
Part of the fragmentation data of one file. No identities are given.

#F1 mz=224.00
50.0000 83
63.0000 76
73.0000 12
92.0000 100
107.0000 9
123.0000 10
145.0000 29
174.0000 43
